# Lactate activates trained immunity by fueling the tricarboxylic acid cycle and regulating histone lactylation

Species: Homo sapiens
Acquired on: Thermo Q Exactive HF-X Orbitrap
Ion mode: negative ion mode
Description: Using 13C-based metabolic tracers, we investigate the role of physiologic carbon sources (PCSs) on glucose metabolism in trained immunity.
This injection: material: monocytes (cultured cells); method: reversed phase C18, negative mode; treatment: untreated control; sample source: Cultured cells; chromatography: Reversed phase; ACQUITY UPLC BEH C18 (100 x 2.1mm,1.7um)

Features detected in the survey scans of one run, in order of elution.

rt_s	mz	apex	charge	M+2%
568	361.1683	2.3e4	-	-
568	382.6451	4.3e3	-	-
568	383.1424	5.5e3	-	-
568	391.2735	4.9e3	-	-
569	365.2323	8.4e3	-	-
569	387.2155	4.9e3	-	-
569	367.2343	4.0e3	-	-
570	341.2703	8.0e3	-	-
570	377.3076	7.7e3	-	-
571	283.2283	1.9e4	1	-
571	213.1864	8.8e3	-	-
571	391.3030	6.6e3	-	-
571	167.0354	5.1e3	-	-
571	160.8425	5.1e3	-	-
571	324.2550	4.3e3	-	-
571	162.8396	4.0e3	-	-
571	369.2524	8.7e3	-	-
571	341.1800	6.9e3	-	-
571	351.2547	4.9e3	-	-
571	384.2759	4.7e3	-	-
572	394.2635	4.9e4	1	-
572	381.2601	2.3e4	-	-
572	231.9320	2.2e4	-	-
572	366.2660	2.0e4	1	-
572	390.2651	9.7e3	-	-
572	383.2570	9.3e3	-	-
572	377.1650	8.1e3	-	-
572	329.1532	8.0e3	-	-
572	165.0197	7.3e3	-	-
572	225.0620	5.9e3	-	-
572	232.9321	3.8e3	-	-
572	191.0202	1.4e4	-	-
572	187.9423	1.3e4	-	-
572	264.1608	9.8e3	-	-
572	266.1516	4.8e3	-	-
572	173.9266	4.2e3	-	-
572	152.9867	4.2e3	-	-
573	315.2548	1.7e4	1	-
573	152.9963	7.9e3	-	-
573	180.0341	4.7e3	-	-
573	383.2383	4.3e3	-	-
573	213.9642	4.0e3	-	-
573	329.2492	8.9e3	1	-
573	395.2389	7.0e3	-	-
573	333.2442	6.8e3	-	-
574	360.2227	8.2e3	-	-
574	382.2631	5.6e3	-	-
574	167.0352	5.0e3	-	-
574	399.2692	4.4e4	-	-
574	371.2605	1.2e4	-	-
574	384.2549	9.4e3	-	-
574	367.2590	7.6e3	-	-
574	295.1831	7.4e3	-	-
574	299.2022	7.3e3	-	-
574	378.2984	5.3e3	-	-
574	353.2165	4.7e3	-	-
574	371.2461	4.7e3	-	-
575	373.2759	3.7e4	1	-
575	253.2176	1.6e4	1	-
575	336.2553	1.3e4	-	-
575	287.2021	9.2e3	-	-
575	391.3031	8.0e3	-	-
575	376.2614	5.0e3	-	-
575	391.9072	4.8e3	-	-
575	383.2389	4.0e3	-	-
575	398.2919	3.9e3	-	-
575	374.2382	2.0e4	1	-
575	360.2562	5.7e3	-	-
575	369.1600	4.2e3	-	-
576	277.2176	6.0e3	-	-
576	200.9896	4.8e3	-	-
576	224.0283	4.7e3	-	-
576	325.2755	4.7e4	1	-
576	223.0287	2.3e4	-	-
576	165.0413	2.2e4	-	-
576	377.3175	1.6e4	-	-
576	240.0596	9.7e3	-	-
576	356.2066	6.2e3	-	-
576	329.1869	6.1e3	-	-
576	156.9556	5.2e3	-	-
577	345.2113	5.0e4	1	-
577	248.9608	4.8e4	1	-
577	316.9485	2.7e4	-	-
577	383.2914	2.2e4	1	-
577	254.9172	1.2e4	-	-
577	356.9409	1.2e4	-	-
577	371.2392	1.1e4	1	-
577	179.0355	9.9e3	-	-
577	379.3046	8.7e3	-	-
577	373.2605	8.0e3	-	-
577	233.0475	7.7e3	-	-
577	220.1471	7.3e3	-	-
577	357.2444	6.7e3	-	-
577	313.2500	6.6e3	-	-
577	384.9354	6.4e3	-	-
577	328.9460	6.0e3	-	-
577	326.9037	5.8e3	-	-
577	297.2075	5.6e3	-	-
577	322.9050	5.0e3	-	-
577	157.0511	4.8e3	-	-
577	242.9438	4.7e3	-	-
577	361.1644	2.0e4	1	-
577	220.9659	1.8e4	-	-
577	387.1769	1.8e4	-	-
577	288.9534	1.8e4	-	-
577	349.2755	1.5e4	1	-
577	377.2996	1.2e4	-	-
577	186.9299	9.7e3	-	-
577	391.2736	9.7e3	-	-
577	260.9583	7.7e3	-	-
577	258.9161	4.6e3	-	-
577	197.0824	4.5e3	-	-
577	226.9664	4.1e3	-	-
578	180.9735	3.0e4	-	-
578	180.9856	2.6e4	-	-
578	377.2391	1.4e4	1	-
578	157.0123	1.2e4	-	-
578	377.3037	1.1e4	-	-
578	378.2945	9.0e3	-	-
578	376.7747	9.0e3	-	-
578	377.7763	7.2e3	-	-
578	277.9083	3.9e3	-	-
578	343.2286	3.4e4	1	-
578	377.2287	1.4e4	1	-
578	313.2754	1.1e4	-	-
578	332.2719	9.5e3	-	-
578	295.1834	9.2e3	-	-
578	235.1217	8.6e3	-	-
578	237.1091	8.0e3	-	-
578	187.0616	5.4e3	-	-
578	347.0389	5.2e3	-	-
578	161.0824	4.8e3	-	-
578	349.2068	4.8e3	-	-
579	398.2705	3.4e4	1	-
579	360.2675	9.3e3	-	-
579	376.0219	4.3e3	-	-
579	217.1085	3.9e3	-	-
580	350.2708	5.3e4	1	-
580	315.1972	5.7e3	-	-
580	374.2713	2.2e4	-	-
581	341.2703	2.2e4	1	23
581	342.2657	2.1e4	1	-
581	393.3129	6.4e3	-	-
581	215.0929	3.9e3	-	-
581	214.0489	8.5e3	-	-
581	151.0265	8.1e3	-	-
581	364.2340	2.5e4	1	-
581	364.2450	1.0e4	-	-
581	362.2246	4.7e3	-	-
581	362.2285	4.0e3	-	-
582	376.2176	1.2e4	-	-
582	330.2480	5.8e3	-	-
582	378.2644	1.4e4	-	-
583	325.2391	8.5e3	-	-
583	295.1835	7.6e3	-	-
583	367.1906	4.2e3	-	-
583	365.2321	2.0e4	-	-
583	280.2367	1.6e4	-	-
583	239.2020	9.3e3	-	-
583	391.2741	9.1e3	-	-
584	371.2277	7.7e3	-	-
584	303.2004	5.9e3	-	-
584	333.2207	4.9e3	-	-
584	378.2150	4.7e3	-	-
585	337.2390	9.3e3	-	-
585	381.2322	1.7e4	1	-
585	152.9963	9.4e3	-	-
586	281.2279	1.1e4	1	-
586	356.2818	9.8e3	-	-
586	312.2549	7.2e3	-	-
586	191.0202	6.9e3	-	-
586	196.0385	9.2e3	-	-
586	376.3080	5.8e3	-	-
587	257.2279	1.8e4	1	-
587	273.2075	4.1e3	-	-
588	283.2283	1.8e4	1	-
588	368.2819	1.7e4	1	-
588	375.2913	7.0e3	1	-
588	369.2058	1.4e4	1	-
588	163.0253	7.6e3	-	-
588	340.1564	6.3e3	-	-
588	364.2615	5.7e3	-	-
588	370.2973	3.9e3	-	-
588	321.2443	1.4e4	1	-
588	367.2866	1.1e4	1	32
588	151.0616	8.4e3	-	-
588	363.3032	7.1e3	-	-
588	371.2604	6.4e3	-	-
588	381.2771	5.8e3	-	-
588	314.2163	3.9e3	-	-
589	267.2333	1.2e4	1	-
589	323.2234	1.0e4	1	-
589	349.2755	9.1e3	1	-
589	356.2642	5.5e3	-	-
589	387.2762	5.5e3	-	-
590	377.2918	3.9e4	-	-
590	326.2708	2.8e4	1	-
590	391.2735	1.2e4	-	-
590	391.3036	8.3e3	-	-
590	293.1664	4.4e3	-	-
